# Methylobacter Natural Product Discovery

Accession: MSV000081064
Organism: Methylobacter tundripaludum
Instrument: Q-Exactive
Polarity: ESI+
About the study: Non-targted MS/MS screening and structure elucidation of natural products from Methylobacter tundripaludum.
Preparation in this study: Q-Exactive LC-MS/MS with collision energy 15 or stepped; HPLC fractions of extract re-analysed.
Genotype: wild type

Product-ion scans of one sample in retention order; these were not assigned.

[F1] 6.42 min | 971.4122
++++ above 70% of base peak: 454.1702
+++ 30-70%: 412.1592, 971.4137
+ below 10%: 81.9019, 88.1245, 104.9727, 124.0475, 136.9654, 164.9115, 186.9832, 192.8872, 201.9931, 250.8392, 265.1861, 270.9209, 284.1278, 291.1062, 320.1010, 370.7647, 373.3435, 422.9620, 443.7599, 458.7160, 478.8767, 523.6926, 545.0833, 568.7018, 596.4214, 640.1117, 682.8174, 717.6792, 752.7281, 792.4068, 815.3595, 953.4017, 959.8140

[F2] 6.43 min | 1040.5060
++++ above 70% of base peak: 1040.5081
++ 10-30%: 552.2432, 838.4077
+ below 10%: 148.0814, 152.1633, 194.7864, 194.8175, 218.8306, 245.2635, 271.7130, 332.9486, 345.2967, 349.7269, 349.7891, 388.9202, 405.6812, 422.2283, 422.8053, 498.0264, 498.1601, 544.9874, 545.5996, 570.2421, 582.7968, 606.1910, 611.3179, 661.9327, 666.9231, 725.1897, 748.3660, 748.5740, 760.5208, 766.8521, 926.3271, 962.5033, 991.1913

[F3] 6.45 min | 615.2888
++++ above 70% of base peak: 615.2900
+++ 30-70%: 163.0729, 177.0886, 207.0993, 383.1220
++ 10-30%: 195.0993, 239.1253, 255.1569, 273.1674, 283.1515, 327.1842, 339.1324, 345.1955
+ below 10%: 101.9325, 144.1470, 163.0394, 209.1149, 217.0676, 225.1101, 253.1411, 272.2302, 282.7614, 292.0690, 309.1730, 324.8156, 324.9531, 346.1427, 365.1112, 373.0283, 403.2421, 461.2163, 517.8643, 523.2419, 558.7727, 584.5533, 594.1611

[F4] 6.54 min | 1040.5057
++++ above 70% of base peak: 1040.5072
++ 10-30%: 552.2430, 838.4076
+ below 10%: 176.0571, 196.9867, 247.8174, 250.2595, 334.0446, 350.1439, 400.0387, 446.2342, 472.3855, 483.2585, 495.8979, 514.7375, 533.2216, 563.3467, 611.3165, 635.4361, 678.9219, 688.0658, 711.4076, 712.1568, 730.1650, 770.5140, 776.1191, 812.2830, 812.7391, 820.6066, 822.6655, 823.5322, 825.9518, 892.8805, 941.9892, 971.7166, 1014.2103

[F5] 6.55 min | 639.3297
++++ above 70% of base peak: 337.1593
+++ 30-70%: 293.1328, 325.1594
++ 10-30%: 261.1070
+ below 10%: 163.0728

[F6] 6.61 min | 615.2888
++++ above 70% of base peak: 615.2900
++ 10-30%: 177.0887, 207.0992, 273.1674
+ below 10%: 159.0326, 163.0729, 190.0867, 193.0833, 209.1150, 237.1098, 239.1256, 249.2812, 253.1410, 255.1569, 269.1359, 283.1512, 284.7788, 306.2009, 312.0572, 325.7598, 328.9986, 342.7608, 383.1224, 394.7320, 410.7201, 417.1349, 419.6931, 461.1136, 461.1736, 486.2749, 520.1420, 523.2422, 526.6634, 543.9507, 595.1736, 600.5418

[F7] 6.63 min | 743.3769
++++ above 70% of base peak: 337.1596
+++ 30-70%: 681.3413
++ 10-30%: 177.0886, 207.0993, 261.1072, 381.1863
+ below 10%: 52.9644, 58.9118, 58.9909, 91.9271, 104.0826, 110.0993, 129.0415, 163.8100, 166.1704, 236.0706, 293.1332, 332.0746, 413.2130, 443.8689, 491.1461, 572.0131, 575.5907, 593.5624, 631.6545, 719.0069, 731.9728, 732.7387

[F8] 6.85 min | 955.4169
++++ above 70% of base peak: 396.1652, 438.1757
+++ 30-70%: 955.4202
++ 10-30%: 304.1054, 799.3660
+ below 10%: 91.9270, 145.8894, 177.1857, 179.0431, 193.9082, 213.1948, 302.1842, 306.1110, 314.8882, 318.2061, 320.2639, 334.7968, 355.8235, 362.1024, 374.7763, 387.7563, 420.1653, 456.1856, 490.1682, 551.2485, 557.0839, 656.2914, 706.0316, 718.6113, 724.7737, 790.0302, 886.5200, 913.7197, 916.4282, 937.4095, 948.1826

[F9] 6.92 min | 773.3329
++++ above 70% of base peak: 293.1331, 443.1683
+++ 30-70%: 261.1072
++ 10-30%: 275.0526
+ below 10%: 111.0054, 163.0729, 279.1202, 429.2228, 455.1684, 681.2870

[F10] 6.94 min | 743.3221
++++ above 70% of base peak: 293.1333, 443.1686
++ 10-30%: 261.1073, 337.1596
+ below 10%: 91.9271, 108.1107, 116.0875, 124.9436, 163.0730, 165.0885, 177.0885, 236.9624, 249.1073, 254.2113, 275.0527, 336.3220, 344.3782, 357.9211, 367.4243, 374.7968, 377.1281, 392.4531, 418.8684, 421.1129, 425.1051, 441.8183, 450.0008, 483.7129, 487.0834, 495.5714, 514.8116, 525.3560, 530.8502, 545.6548, 678.4337, 680.7805

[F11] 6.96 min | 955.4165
++++ above 70% of base peak: 454.1403
++ 10-30%: 91.9280, 436.1294
+ below 10%: 148.0815, 184.1797, 187.0393, 193.9539, 201.7835, 240.0553, 262.8458, 329.2656, 358.3821, 363.0771, 395.1036, 396.1655, 397.1428, 405.0305, 409.8502, 438.1759, 453.3899, 472.5566, 479.1721, 524.4921, 585.0662, 604.9294, 607.5358, 634.5604, 635.4180, 684.5807, 769.1539, 779.0456, 783.8878, 788.0576, 854.6887, 864.0176, 867.7185

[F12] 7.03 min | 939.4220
++++ above 70% of base peak: 396.1655, 438.1761
+++ 30-70%: 939.4245
++ 10-30%: 420.1655, 640.2968, 783.3710, 921.4146
+ below 10%: 69.8854, 79.9167, 85.0576, 138.8230, 143.0059, 160.0174, 160.1631, 193.0693, 193.8723, 200.1815, 257.9697, 294.0580, 304.1059, 304.8784, 346.2515, 349.7646, 364.3208, 383.2151, 387.0350, 411.4746, 439.4785, 456.1863, 694.6887, 742.8253, 833.3344, 865.6679, 922.6564

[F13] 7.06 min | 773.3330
++++ above 70% of base peak: 443.1686
+++ 30-70%: 261.1073, 293.1334
++ 10-30%: 111.0055, 249.1074, 257.0423, 275.0530, 279.1205, 425.1580
+ below 10%: 91.9270, 169.0265, 191.1046, 205.0814, 209.1151, 217.0814, 291.1203, 397.1631, 487.1943, 639.0395, 649.2603, 681.2875

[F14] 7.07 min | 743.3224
++++ above 70% of base peak: 293.1333, 443.1686
+++ 30-70%: 165.0887, 195.0993, 249.1074, 261.1073, 337.1600
++ 10-30%: 275.0529, 455.1682, 681.2873
+ below 10%: 106.1222, 111.0054, 132.8326, 138.9267, 163.0732, 175.1045, 217.0814, 259.1952, 279.1207, 284.9611, 287.0530, 309.1283, 312.9715, 321.1994, 337.2102, 349.2188, 409.9538, 425.1580, 427.0959, 435.6978, 461.2490, 468.9492, 491.1207, 511.8519, 635.3657, 649.2617

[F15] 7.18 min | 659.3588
++++ above 70% of base peak: 177.0885, 207.0991
++ 10-30%: 163.0728, 283.1510
+ below 10%: 237.1096, 239.1252, 253.1408, 269.1355

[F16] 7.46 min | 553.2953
++++ above 70% of base peak: 337.1588, 491.2582
+++ 30-70%: 523.2843
+ below 10%: 177.0881, 207.0987, 293.1324

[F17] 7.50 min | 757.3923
++++ above 70% of base peak: 337.1593
++ 10-30%: 177.0885, 207.0990
+ below 10%: 73.8973, 78.9944, 80.9187, 102.9266, 114.9139, 144.9518, 163.0728, 177.0836, 187.1059, 209.9800, 216.8891, 223.9407, 226.8927, 306.8493, 340.3326, 371.3786, 396.9932, 398.8056, 411.4868, 443.1672, 451.5435, 462.0477, 477.0945, 488.0997, 525.4972, 583.8715, 603.0896, 610.1229, 639.0727

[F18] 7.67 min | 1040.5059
++++ above 70% of base peak: 1040.5062
++ 10-30%: 483.2575, 552.2426, 838.4070
+ below 10%: 80.9788, 101.8829, 109.0321, 210.7912, 316.1348, 355.7509, 367.2486, 390.4461, 392.0089, 396.8577, 437.4746, 452.4084, 553.5355, 557.3918, 611.3157, 621.3013, 636.5162, 657.3968, 665.7675, 696.6208, 702.3916, 740.0977, 777.4901, 793.8950, 820.3954, 847.4332, 914.7095, 915.1064, 920.4317, 950.5031, 982.0291, 1012.0732

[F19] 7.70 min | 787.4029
++++ above 70% of base peak: 337.1595
+++ 30-70%: 177.0885
++ 10-30%: 207.0992
+ below 10%: 80.8695, 96.8987, 163.0729, 235.1272, 239.1253, 261.1073, 262.3091, 293.1330, 295.2820, 305.1330, 322.9352, 323.9614, 328.0481, 332.2933, 340.7162, 344.4148, 367.1708, 381.1858, 432.7749, 443.1682, 445.3382, 455.1675, 461.7016, 470.2248, 566.6606, 581.2275, 607.0018, 643.6785, 649.9722, 665.7098, 687.3522, 775.0159, 775.4968

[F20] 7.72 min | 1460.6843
++++ above 70% of base peak: 1040.5073
++ 10-30%: 838.4077, 1460.6854
+ below 10%: 483.2585, 552.2435, 611.3177, 748.3648, 847.4338, 1023.4807

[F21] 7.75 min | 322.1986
++++ above 70% of base peak: 308.0321
++ 10-30%: 278.0218
+ below 10%: 260.0113, 322.1989

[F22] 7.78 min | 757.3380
++++ above 70% of base peak: 337.1596
++ 10-30%: 261.1070, 443.1682
+ below 10%: 163.0729, 177.0886, 207.0992, 249.1071, 275.0526, 293.1331, 455.1685

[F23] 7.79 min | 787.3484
++++ above 70% of base peak: 337.1596
+++ 30-70%: 443.1682
++ 10-30%: 249.1072, 293.1331
+ below 10%: 111.0054, 169.0263, 191.1045, 207.0993, 217.0813, 257.0423, 261.1071, 263.1227, 275.0526, 279.1204, 281.1331, 291.1204, 307.1484, 355.1706, 367.1711, 425.1576, 487.1947

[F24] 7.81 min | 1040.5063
++++ above 70% of base peak: 1040.5070
++ 10-30%: 483.2578, 552.2429, 611.3173, 838.4072
+ below 10%: 108.0101, 120.0247, 139.8536, 251.9896, 447.3873, 454.8253, 458.1301, 464.8860, 469.2054, 471.1265, 488.7403, 549.9678, 597.4788, 607.5817, 621.3002, 643.0593, 651.6016, 698.7471, 748.3655, 781.7277, 790.4246, 832.1689, 847.4332, 910.6763, 925.9494, 960.8404, 961.3972, 1002.1047, 1024.8683, 1033.5680, 1038.3196

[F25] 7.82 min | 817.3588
++++ above 70% of base peak: 367.1705
++ 10-30%: 177.0883, 207.0991, 443.1682
+ below 10%: 163.0727, 209.1146, 239.1254, 275.0524, 291.1172, 305.1329, 337.1591, 455.1678, 670.6158

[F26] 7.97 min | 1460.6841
++++ above 70% of base peak: 1040.5070
+++ 30-70%: 1460.6833
++ 10-30%: 483.2582, 838.4078
+ below 10%: 150.1350, 171.1011, 225.8432, 269.8543, 304.7776, 311.1411, 311.7813, 345.8814, 348.2182, 380.9029, 448.8111, 471.7165, 481.4995, 552.2433, 584.8552, 596.2090, 611.3170, 617.6343, 632.4102, 646.8848, 838.2095, 847.4323, 892.9932, 919.2759, 1002.7971, 1088.5933, 1112.8645, 1200.7355, 1240.4425, 1293.6011, 1402.8445, 1413.6599

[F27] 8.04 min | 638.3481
++++ above 70% of base peak: 337.1594
++ 10-30%: 294.1672, 576.3123
+ below 10%: 91.9269, 163.0728, 177.0884, 207.0991, 608.3380

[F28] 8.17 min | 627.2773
++++ above 70% of base peak: 359.1519
+++ 30-70%: 341.1413, 459.1628
++ 10-30%: 382.1678, 627.2778
+ below 10%: 229.0525, 275.0523, 321.1306

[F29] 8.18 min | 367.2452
++++ above 70% of base peak: 344.1829
+++ 30-70%: 367.2458
++ 10-30%: 326.1719, 343.1797
+ below 10%: 308.1611, 325.1685, 362.1934

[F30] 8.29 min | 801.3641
++++ above 70% of base peak: 177.0883, 207.0989
+++ 30-70%: 337.1591
++ 10-30%: 261.1068, 283.1509, 293.1325, 455.1676
+ below 10%: 253.1406, 383.2016, 437.1571

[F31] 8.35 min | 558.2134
++++ above 70% of base peak: 116.0526, 390.0976
+++ 30-70%: 88.0214
++ 10-30%: 170.0335, 302.0809, 558.2123
+ below 10%: 59.9906, 72.0445, 100.0755, 111.0050, 134.0631, 156.0451, 191.1039, 269.1014

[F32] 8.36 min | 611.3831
++++ above 70% of base peak: 343.1787
++ 10-30%: 275.0519, 325.1676, 443.1666
+ below 10%: 145.8113, 163.0723, 183.2151, 188.1984, 193.1193, 193.8747, 262.1268, 273.7847, 293.1318, 312.7838, 355.7361, 356.4161, 361.1895, 366.1950, 369.8191, 384.2862, 387.8406, 393.6883, 399.7222, 401.1273, 401.9336, 429.5192, 430.3422, 431.6538, 438.8094, 475.2465, 488.2447, 489.7052, 503.8959, 508.5195, 534.5555, 537.6929

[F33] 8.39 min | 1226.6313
++++ above 70% of base peak: 1040.5078
+++ 30-70%: 1226.6333
++ 10-30%: 838.4059
+ below 10%: 130.8326, 159.1602, 171.9911, 184.7807, 227.9672, 238.2826, 239.0784, 244.9075, 262.8355, 268.9720, 274.3259, 324.1405, 336.2089, 337.2233, 343.1720, 351.1790, 373.3401, 452.3728, 483.2577, 514.2382, 551.9063, 603.3832, 603.9987, 611.3178, 638.8191, 653.4073, 726.3793, 736.5161, 768.3335, 847.4338, 926.2872, 935.2187, 1042.6177

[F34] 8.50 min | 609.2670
++++ above 70% of base peak: 367.1699, 441.1515
+++ 30-70%: 609.2665
+ below 10%: 72.0099, 88.9716, 102.9395, 107.1108, 110.9514, 120.0576, 141.1233, 146.1181, 176.0756, 197.1088, 211.0816, 246.8147, 256.0139, 258.1230, 258.7965, 268.2079, 269.1609, 274.0981, 275.0522, 287.8923, 288.3062, 332.3907, 338.7899, 345.0745, 349.3404, 363.2583, 393.4243, 398.9679, 457.3475, 491.3528, 497.4569, 571.7299, 577.7787

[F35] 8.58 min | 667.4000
++++ above 70% of base peak: 207.0985
+++ 30-70%: 177.0880
++ 10-30%: 283.1503, 337.1584
+ below 10%: 65.0537, 139.9205, 154.0402, 158.9823, 207.8454, 216.9479, 224.0204, 242.1156, 249.3070, 255.2782, 268.3374, 278.0943, 327.2346, 354.8015, 391.3213, 476.7261, 620.5922, 623.1548, 634.2067

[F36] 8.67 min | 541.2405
++++ above 70% of base peak: 373.1252
+++ 30-70%: 337.1588, 443.1666, 541.2399
++ 10-30%: 201.1577, 275.0520, 463.4727, 487.8044
+ below 10%: 68.0495, 80.0086, 83.9856, 159.8078, 162.8059, 172.0418, 241.1299, 265.2728, 276.0452, 290.9456, 333.8108, 337.7585, 342.7778, 360.1132, 374.9968, 376.3161, 379.2929, 394.3616, 403.3580, 410.2202, 431.5168, 482.0831, 483.6969, 489.5139, 495.9637, 500.5871, 518.1705, 529.6483

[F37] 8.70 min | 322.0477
++++ above 70% of base peak: 308.0317, 322.0478
++ 10-30%: 278.0214

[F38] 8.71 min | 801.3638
++++ above 70% of base peak: 261.1068, 337.1591
+++ 30-70%: 177.0883, 293.1327
++ 10-30%: 169.0261, 207.0989, 257.0417, 263.1226, 279.1200, 291.1198, 307.1481, 425.1568, 451.1700
+ below 10%: 111.0053, 123.0052, 163.0727, 181.0260, 184.8114, 185.0548, 191.1042, 209.1147, 239.1251, 253.1408, 283.1511, 322.1510, 325.1591, 339.1753, 354.1413, 362.1463, 483.1959, 578.5446, 710.6061

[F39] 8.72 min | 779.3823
++++ above 70% of base peak: 177.0884
+++ 30-70%: 163.0727, 207.0988
+ below 10%: 69.0701, 83.0493, 88.0927, 90.9404, 109.0546, 123.1377, 128.0444, 147.0441, 151.0728, 153.0400, 160.0534, 174.9098, 175.8074, 181.1224, 200.7675, 204.7880, 245.0628, 253.1406, 279.1192, 326.0053, 341.1937, 346.9578, 349.6806, 350.3926, 449.1289, 458.3106, 464.7900, 499.7471, 540.0078, 620.8979, 662.1226, 731.0704, 743.0216

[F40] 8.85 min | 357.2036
++++ above 70% of base peak: 357.2031
++ 10-30%: 316.1198, 316.1928
+ below 10%: 57.0702, 58.9473, 60.9689, 76.0113, 82.8710, 127.1017, 165.0882, 166.1111, 179.1332, 197.8053, 203.0550, 247.2407, 262.1823, 263.8608, 264.2775, 288.7592, 297.3708, 311.1158, 315.0240, 315.1896, 334.3834, 350.7127, 351.9557, 352.2903
